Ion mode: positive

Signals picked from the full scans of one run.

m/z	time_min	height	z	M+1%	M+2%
407.335	16.55	1.6e1	-	-	-
562.537	16.56	4.5e1	-	-	-
576.562	16.56	3.3e1	-	-	-
705.543	16.56	2.6e1	-	-	-
415.298	16.56	1.9e1	-	-	-
491.425	16.56	1.3e1	-	-	-
804.549	16.56	1.2e1	-	-	-
604.577	16.57	4.8e1	-	-	-
638.222	16.57	3.2e1	1	63	54
526.531	16.57	3.0e1	-	-	-
700.675	16.57	1.5e1	-	-	-
140.995	16.57	1.2e1	-	-	-
182.967	16.57	1.2e1	-	-	-
596.618	16.57	4.8e1	-	-	-
560.520	16.57	2.7e1	-	-	-
615.153	16.57	2.5e1	-	-	-
525.523	16.57	2.3e1	-	-	-
577.545	16.57	2.2e1	-	-	-
617.457	16.57	2.2e1	-	-	-
612.655	16.57	1.0e1	-	-	-
703.552	16.58	2.0e1	-	-	-
653.686	16.58	1.7e1	-	-	-
619.592	16.59	2.7e1	-	-	-
614.185	16.59	2.5e1	-	-	-
429.320	16.59	2.5e1	-	-	-
508.496	16.59	2.3e1	-	-	-
545.482	16.59	1.7e1	-	-	-
250.178	16.59	1.7e1	-	-	-
683.666	16.59	1.3e1	-	-	-
497.484	16.59	1.3e1	-	-	-
622.622	16.60	4.5e1	-	-	-
610.630	16.60	4.1e1	-	-	-
540.540	16.60	3.5e1	-	-	-
548.517	16.60	3.0e1	-	-	-
631.125	16.60	1.1e1	-	-	-
648.653	16.61	3.8e1	-	-	-
579.557	16.61	3.3e1	-	-	-
663.458	16.61	3.1e1	-	-	-
568.479	16.61	1.6e1	-	-	-
665.432	16.61	1.5e1	-	-	-
761.563	16.61	9.1e0	-	-	-
664.685	16.62	3.1e1	-	-	-
644.623	16.62	3.0e1	-	-	-
600.532	16.62	2.3e1	-	-	-
341.273	16.62	1.8e1	-	-	-
652.682	16.62	2.6e1	-	-	-
598.544	16.62	2.4e1	-	-	-
586.523	16.62	2.3e1	-	-	-
520.484	16.62	2.3e1	-	-	-
651.663	16.62	1.9e1	-	-	-
555.577	16.62	1.8e1	-	-	-
143.967	16.62	1.6e1	-	-	-
552.541	16.63	4.6e1	-	-	-
587.525	16.63	2.5e1	-	-	-
661.486	16.63	1.1e1	-	-	-
752.529	16.63	1.0e1	-	-	-
550.536	16.64	4.6e1	-	-	-
624.645	16.64	3.6e1	-	-	-
590.576	16.64	3.6e1	-	-	-
522.498	16.64	2.9e1	-	-	-
605.575	16.64	2.8e1	-	-	-
485.389	16.64	2.8e1	-	-	-
649.639	16.64	2.6e1	-	-	-
558.506	16.64	2.0e1	-	-	-
559.492	16.64	1.6e1	-	-	-
139.991	16.64	1.5e1	-	-	-
407.330	16.64	1.4e1	-	-	-
141.002	16.64	1.1e1	-	-	-
147.942	16.64	1.0e1	-	-	-
588.553	16.65	3.8e1	-	-	-
674.668	16.65	3.2e1	-	-	-
548.526	16.65	2.8e1	-	-	-
549.510	16.65	2.3e1	-	-	-
565.551	16.66	3.1e1	-	-	-
339.354	16.66	1.4e1	-	-	-
488.368	16.66	1.2e1	-	-	-
650.443	16.66	1.1e1	-	-	-
568.581	16.67	4.1e1	-	-	-
690.687	16.67	2.4e1	-	-	-
700.675	16.67	2.0e1	-	-	-
733.577	16.67	1.3e1	-	-	-
423.345	16.67	1.2e1	-	-	-
715.206	16.67	1.1e1	-	-	-
533.506	16.67	1.0e1	-	-	-
357.266	16.68	4.2e1	-	-	-
658.639	16.68	2.8e1	-	-	-
397.340	16.68	2.2e1	-	-	-
113.138	16.68	1.3e1	-	-	-
313.241	16.68	3.1e1	-	-	-
422.333	16.68	2.7e1	-	-	-
399.316	16.68	2.2e1	-	-	-
497.485	16.68	1.5e1	-	-	-
141.968	16.68	1.4e1	-	-	-
102.077	16.68	1.3e1	-	-	-
563.533	16.69	2.5e1	-	-	-
692.721	16.69	1.9e1	-	-	-
584.599	16.69	1.4e1	-	-	-
639.671	16.69	1.3e1	-	-	-
410.364	16.69	1.2e1	-	-	-
335.283	16.69	1.0e1	-	-	-
103.959	16.70	2.4e1	-	-	-
599.506	16.70	1.1e1	-	-	-
250.188	16.70	1.1e1	-	-	-
491.428	16.70	9.1e0	-	-	-
618.607	16.71	4.4e1	-	-	-
648.643	16.71	4.3e1	-	-	-
638.650	16.71	3.1e1	-	-	-
591.573	16.71	2.8e1	-	-	-
534.498	16.71	2.5e1	-	-	-
537.527	16.71	2.4e1	-	-	-
568.592	16.72	4.8e1	-	-	-
609.612	16.72	3.5e1	-	-	-
443.345	16.72	2.5e1	-	-	-
494.483	16.72	1.7e1	-	-	-
380.334	16.72	1.5e1	-	-	-
621.423	16.72	1.4e1	-	-	-
170.101	16.72	1.3e1	-	-	-
582.601	16.73	4.7e1	-	-	-
676.684	16.73	2.9e1	-	-	-
664.671	16.73	2.9e1	-	-	-
663.654	16.73	2.1e1	-	-	-
480.448	16.73	2.0e1	-	-	-
719.527	16.73	1.5e1	-	-	-
407.337	16.73	1.3e1	-	-	-
663.477	16.73	3.0e1	-	-	-
678.691	16.73	3.0e1	-	-	-
603.562	16.73	2.4e1	-	-	-
597.515	16.73	2.1e1	-	-	-
537.518	16.73	2.0e1	-	-	-
600.548	16.74	3.2e1	-	-	-
551.538	16.74	3.2e1	-	-	-
492.457	16.74	2.1e1	-	-	-
627.562	16.74	2.0e1	-	-	-
651.661	16.74	1.8e1	-	-	-
675.649	16.74	1.5e1	-	-	-
265.971	16.74	1.2e1	-	-	-
554.568	16.75	4.4e1	-	-	-
616.584	16.75	3.8e1	-	-	-
445.319	16.75	3.0e1	-	-	-
658.621	16.75	2.5e1	-	-	-
614.574	16.75	2.4e1	-	-	-
547.494	16.75	2.2e1	-	-	-
503.405	16.75	1.7e1	-	-	-
527.435	16.75	1.3e1	-	-	-
147.938	16.75	1.2e1	-	-	-
105.958	16.75	9.1e0	-	-	-
662.658	16.76	3.4e1	-	-	-
534.509	16.76	2.8e1	-	-	-
607.607	16.76	2.8e1	-	-	-
313.246	16.76	2.6e1	-	-	-
598.545	16.76	1.6e1	-	-	-
644.622	16.77	3.6e1	-	-	-
589.544	16.77	2.3e1	-	-	-
341.272	16.77	2.3e1	-	-	-
572.506	16.77	2.1e1	-	-	-
273.172	16.77	2.1e1	-	-	-
597.622	16.77	1.6e1	-	-	-
651.484	16.77	1.6e1	-	-	-
527.542	16.77	1.3e1	-	-	-
700.573	16.77	1.2e1	-	-	-
927.273	16.77	1.2e1	-	-	-
575.409	16.77	1.1e1	-	-	-
677.468	16.77	1.0e1	-	-	-
358.274	16.77	1.0e1	-	-	-
486.508	16.77	9.9e0	-	-	-
406.330	16.78	3.7e1	-	-	-
443.337	16.78	3.0e1	-	-	-
385.294	16.78	2.7e1	-	-	-
623.626	16.78	2.5e1	-	-	-
577.558	16.78	2.3e1	-	-	-
102.131	16.78	2.2e1	-	-	-
557.486	16.78	2.0e1	-	-	-
647.625	16.78	1.9e1	-	-	-
619.451	16.78	1.5e1	-	-	-
136.027	16.78	1.5e1	-	-	-
544.478	16.78	1.3e1	-	-	-
171.153	16.78	1.1e1	-	-	-
678.702	16.79	2.9e1	-	-	-
588.544	16.79	2.8e1	-	-	-
656.617	16.79	2.7e1	-	-	-
546.501	16.79	2.5e1	-	-	-
521.478	16.79	2.3e1	-	-	-
583.602	16.79	2.1e1	-	-	-
520.493	16.79	2.1e1	-	-	-
611.639	16.79	1.7e1	-	-	-
605.588	16.79	3.8e1	-	-	-
569.576	16.79	2.5e1	-	-	-
668.624	16.79	1.9e1	-	-	-
129.993	16.79	1.9e1	-	-	-
570.605	16.79	1.8e1	-	-	-
637.663	16.79	1.6e1	-	-	-
680.717	16.79	1.4e1	-	-	-
147.935	16.79	1.2e1	-	-	-
632.620	16.80	4.5e1	-	-	-
522.504	16.80	3.1e1	-	-	-
355.275	16.80	1.9e1	-	-	-
229.146	16.80	1.0e1	-	-	-
401.293	16.81	3.7e1	-	-	-
577.546	16.81	3.1e1	-	-	-
686.639	16.81	3.0e1	-	-	-
